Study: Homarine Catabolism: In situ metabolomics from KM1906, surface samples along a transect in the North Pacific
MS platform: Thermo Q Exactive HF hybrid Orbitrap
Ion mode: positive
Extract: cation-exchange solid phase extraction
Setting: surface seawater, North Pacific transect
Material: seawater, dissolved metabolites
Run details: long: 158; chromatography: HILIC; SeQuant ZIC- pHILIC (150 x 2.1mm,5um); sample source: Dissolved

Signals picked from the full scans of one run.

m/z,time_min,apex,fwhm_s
160.097,8.70,6.6e4,20
164.971,8.70,1.6e4,11
141.091,8.70,1.6e4,19
156.150,8.70,1.6e4,57
268.250,8.70,1.4e4,14
145.170,8.70,1.4e4,6
129.102,8.71,2.8e4,19
143.082,8.73,2.0e4,21
249.962,8.73,1.9e4,11
217.118,8.73,1.7e4,21
116.053,8.73,1.6e4,35
123.067,8.73,1.5e4,54
186.149,8.74,2.0e4,22
230.175,8.74,2.0e4,16
166.087,8.74,1.8e4,14
230.065,8.74,1.7e4,28
216.160,8.74,1.6e4,7
212.074,8.76,5.7e4,21
115.087,8.76,1.6e4,36
272.150,8.76,1.5e4,13
128.071,8.76,1.4e4,7
234.984,8.77,2.0e4,16
229.082,8.79,3.2e4,20
244.264,8.79,1.7e4,38
186.186,8.79,1.7e4,13
130.134,8.79,1.6e4,14
127.075,8.79,1.5e4,16
140.034,8.81,4.9e4,19
170.100,8.81,4.8e4,16
191.128,8.81,2.1e4,60
236.982,8.81,1.8e4,15
204.114,8.81,1.6e4,13
114.067,8.81,1.6e4,28
139.112,8.81,1.4e4,19
228.123,8.81,1.4e4,14
183.102,8.82,1.4e4,14
79.125,8.84,2.5e4,15
141.984,8.84,1.6e4,16
122.007,8.84,1.4e4,7
196.976,8.84,1.4e4,9
280.900,8.85,2.2e4,32
113.060,8.85,1.6e4,9
120.066,8.87,2.8e4,18
227.574,8.87,1.8e4,38
151.097,8.89,2.3e4,103
105.034,8.89,1.9e4,27
210.093,8.89,1.7e4,14
186.186,8.89,1.7e4,13
162.985,8.90,3.5e4,42
322.867,8.90,1.9e4,9
212.165,8.90,1.5e4,22
170.154,8.90,1.5e4,21
332.186,8.92,2.0e4,28
147.081,8.92,1.9e4,26
357.880,8.92,1.9e4,35
396.395,8.92,1.9e4,40
174.113,8.92,1.7e4,58
164.092,8.92,1.6e4,11
249.185,8.92,1.5e4,24
188.027,8.93,2.8e4,35
206.103,8.93,1.7e4,22
117.103,8.93,1.7e4,37
224.128,8.95,4.9e4,16
375.888,8.95,2.0e4,23
381.298,8.95,1.6e4,33
130.123,8.95,1.6e4,6
300.977,8.95,1.6e4,7
318.939,8.96,2.3e4,10
199.054,8.96,2.1e4,52
402.885,8.96,2.1e4,52
234.134,8.96,1.9e4,76
319.055,8.96,1.6e4,18
89.060,8.96,1.6e4,26
111.081,8.96,1.5e4,4
213.060,8.98,5.5e4,19
556.843,8.98,2.5e4,25
235.042,8.99,3.2e4,20
291.069,8.99,2.1e4,51
146.081,9.01,2.8e4,50
194.103,9.01,2.8e4,22
275.928,9.01,2.6e4,26
230.048,9.01,2.3e4,18
130.134,9.01,1.8e4,8
222.950,9.01,1.8e4,17
360.852,9.01,1.6e4,17
122.007,9.01,1.4e4,19
274.894,9.01,1.4e4,6
256.059,9.03,3.9e4,35
188.128,9.03,1.7e4,26
202.922,9.04,3.3e4,21
189.149,9.04,1.6e4,9
100.040,9.06,4.7e4,18
353.906,9.06,1.9e4,33
198.128,9.06,1.6e4,60
234.918,9.07,5.8e4,23
213.094,9.07,2.2e4,11
358.877,9.07,1.7e4,13
68.050,9.07,1.6e4,19
155.118,9.07,1.6e4,32
371.327,9.07,1.5e4,4
316.285,9.07,1.5e4,9
230.175,9.07,1.4e4,7
236.073,9.09,6.4e4,213
300.885,9.09,5.8e4,37
250.051,9.09,5.7e4,201
279.903,9.09,3.3e4,32
266.101,9.09,2.2e4,50
438.830,9.09,2.1e4,30
188.948,9.09,1.9e4,42
106.972,9.09,1.8e4,21
275.104,9.09,1.8e4,27
90.056,9.09,1.7e4,17
158.137,9.09,1.5e4,5
167.079,9.10,4.1e4,17
369.135,9.10,1.6e4,20
342.108,9.10,1.5e4,8
425.268,9.10,1.4e4,10
418.153,9.12,2.1e4,18
430.025,9.12,2.0e4,39
479.865,9.12,1.9e4,28
477.869,9.12,1.9e4,45
422.870,9.12,1.8e4,19
390.965,9.12,1.7e4,24
92.071,9.12,1.6e4,6
166.065,9.12,1.5e4,22
78.956,9.13,2.7e4,23
145.097,9.13,2.6e4,24
315.921,9.13,2.5e4,20
123.067,9.13,2.0e4,44
131.163,9.13,1.7e4,45
157.170,9.13,1.6e4,67
227.201,9.13,1.5e4,13
168.946,9.15,6.5e4,27
137.984,9.15,5.2e4,45
378.863,9.15,4.5e4,33
104.107,9.15,4.3e4,61
126.053,9.15,3.6e4,36
416.848,9.15,3.5e4,37
120.096,9.15,3.1e4,18
96.958,9.15,2.7e4,42
384.359,9.15,2.3e4,21
141.984,9.15,2.2e4,29
154.059,9.15,1.9e4,22
316.955,9.15,1.9e4,8
574.854,9.15,1.8e4,12
319.930,9.15,1.7e4,18
680.481,9.15,1.6e4,9
136.112,9.15,1.5e4,7
304.900,9.15,1.5e4,15
127.075,9.15,1.5e4,79
240.919,9.17,5.7e4,32
162.929,9.17,3.2e4,38
195.000,9.17,3.0e4,15
164.141,9.17,2.1e4,17
356.280,9.17,1.9e4,27
332.186,9.17,1.7e4,25
168.066,9.17,1.6e4,16
135.017,9.17,1.5e4,11
318.896,9.17,1.4e4,7
144.928,9.18,6.1e4,131
338.870,9.18,3.2e4,40
128.107,9.18,2.0e4,61
357.099,9.18,1.9e4,23
207.071,9.18,1.9e4,10
147.081,9.18,1.7e4,60
193.134,9.18,1.6e4,22
142.080,9.18,1.5e4,6
153.128,9.18,1.5e4,17
203.956,9.20,2.6e4,31
124.112,9.20,2.3e4,17
397.916,9.20,2.3e4,11
75.097,9.20,1.9e4,13
118.050,9.21,2.0e4,21
256.118,9.21,1.8e4,19
152.128,9.21,1.7e4,38
227.575,9.24,2.0e4,15
188.128,9.24,1.8e4,22
140.144,9.26,1.7e4,38
373.095,9.27,3.1e4,19
211.108,9.27,1.8e4,46
122.060,9.27,1.5e4,10
218.212,9.27,1.5e4,17
343.154,9.31,2.2e4,50
212.165,9.31,1.7e4,31
156.077,9.31,1.6e4,21
198.149,9.32,2.0e4,46
187.144,9.32,1.5e4,6
186.149,9.34,2.0e4,82
152.071,9.35,2.6e4,25
143.107,9.35,1.5e4,7
409.950,9.37,2.3e4,20
113.060,9.37,1.8e4,26
232.912,9.37,1.5e4,9
351.991,9.38,3.8e4,24
113.046,9.38,3.5e4,14
106.066,9.38,2.0e4,13
136.076,9.38,1.8e4,12
456.884,9.38,1.7e4,66
114.067,9.38,1.6e4,35
160.023,9.38,1.5e4,32
